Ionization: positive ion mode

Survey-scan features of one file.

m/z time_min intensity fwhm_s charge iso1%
506.471 16.66 1.5e1 5 - -
186.147 16.66 1.5e1 5 - -
509.482 16.66 1.2e1 5 - -
579.567 16.67 4.5e1 18 - -
588.546 16.67 3.9e1 11 - -
553.548 16.67 3.5e1 4 - -
510.496 16.67 3.1e1 12 - -
583.596 16.67 2.8e1 9 - -
537.515 16.67 2.5e1 7 - -
555.568 16.67 2.4e1 8 - -
575.530 16.67 2.3e1 9 - -
613.535 16.67 2.0e1 4 - -
614.175 16.67 1.9e1 6 - -
136.024 16.67 1.5e1 6 - -
624.638 16.68 4.2e1 4 - -
638.644 16.68 3.9e1 5 - -
487.360 16.68 2.0e1 4 - -
625.650 16.68 1.9e1 15 - -
565.550 16.68 2.9e1 12 - -
704.691 16.68 2.5e1 8 - -
661.645 16.68 2.4e1 9 - -
511.489 16.68 1.5e1 5 - -
652.509 16.68 9.1e0 3 - -
552.543 16.69 5.0e1 4 - -
436.348 16.69 4.7e1 2 - -
550.535 16.69 4.6e1 6 - -
562.537 16.69 3.9e1 8 - -
628.573 16.69 3.7e1 10 - -
609.603 16.69 3.4e1 10 - -
498.505 16.69 1.8e1 9 - -
687.653 16.69 1.7e1 9 - -
822.535 16.69 1.1e1 6 - -
647.441 16.69 1.0e1 2 - -
593.571 16.70 3.6e1 4 - -
601.534 16.70 3.5e1 12 - -
577.551 16.70 3.4e1 4 - -
600.534 16.70 2.6e1 4 - -
561.514 16.70 2.3e1 6 - -
597.616 16.70 2.1e1 4 - -
732.727 16.70 1.9e1 9 - -
708.671 16.70 1.5e1 4 - -
603.408 16.70 1.4e1 4 - -
105.954 16.70 1.1e1 4 - -
504.449 16.70 9.1e0 5 - -
167.032 16.71 3.6e1 2 - -
182.193 16.71 2.6e1 8 - -
625.531 16.71 1.2e1 4 - -
615.139 16.72 3.5e1 5 1 60
631.596 16.72 2.2e1 3 - -
532.482 16.72 2.1e1 5 - -
654.579 16.72 1.8e1 7 - -
568.582 16.73 4.9e1 4 - -
371.319 16.73 3.4e1 4 - -
304.972 16.73 2.6e1 2 - -
639.670 16.73 2.2e1 4 - -
443.331 16.73 3.4e1 9 - -
614.560 16.73 2.9e1 6 - -
362.931 16.73 2.4e1 3 - -
701.658 16.73 1.5e1 4 - -
257.138 16.73 1.2e1 4 - -
582.597 16.74 5.1e1 7 - -
550.528 16.74 4.6e1 8 - -
607.602 16.74 4.2e1 13 - -
158.963 16.74 3.5e1 4 - -
560.517 16.74 3.2e1 6 - -
565.542 16.74 3.0e1 6 - -
686.660 16.74 2.8e1 6 - -
549.515 16.74 2.6e1 8 - -
647.625 16.74 2.6e1 6 - -
698.665 16.74 2.5e1 6 - -
702.695 16.74 2.5e1 8 - -
572.517 16.74 2.3e1 5 - -
639.227 16.74 2.3e1 5 - -
124.086 16.74 1.3e1 6 - -
149.931 16.74 1.0e1 5 - -
621.615 16.75 3.8e1 9 - -
684.647 16.75 2.4e1 4 - -
217.106 16.75 2.1e1 3 - -
273.166 16.76 4.9e1 14 - -
610.630 16.76 4.8e1 6 - -
803.537 16.76 3.2e1 5 - -
537.509 16.76 2.8e1 4 - -
543.466 16.76 1.4e1 6 - -
507.460 16.76 1.2e1 3 - -
674.664 16.77 3.7e1 12 - -
522.493 16.77 3.6e1 4 - -
633.598 16.77 3.5e1 4 - -
526.530 16.77 3.4e1 5 - -
716.689 16.77 2.5e1 6 - -
520.483 16.77 2.3e1 6 - -
657.614 16.77 2.0e1 4 - -
519.465 16.77 1.5e1 7 - -
185.114 16.77 1.5e1 8 - -
650.646 16.78 5.0e1 4 - -
624.634 16.78 4.6e1 4 - -
652.677 16.78 4.1e1 5 - -
591.562 16.78 3.9e1 19 - -
672.642 16.78 3.7e1 26 - -
581.579 16.78 3.3e1 5 - -
658.619 16.78 3.3e1 6 - -
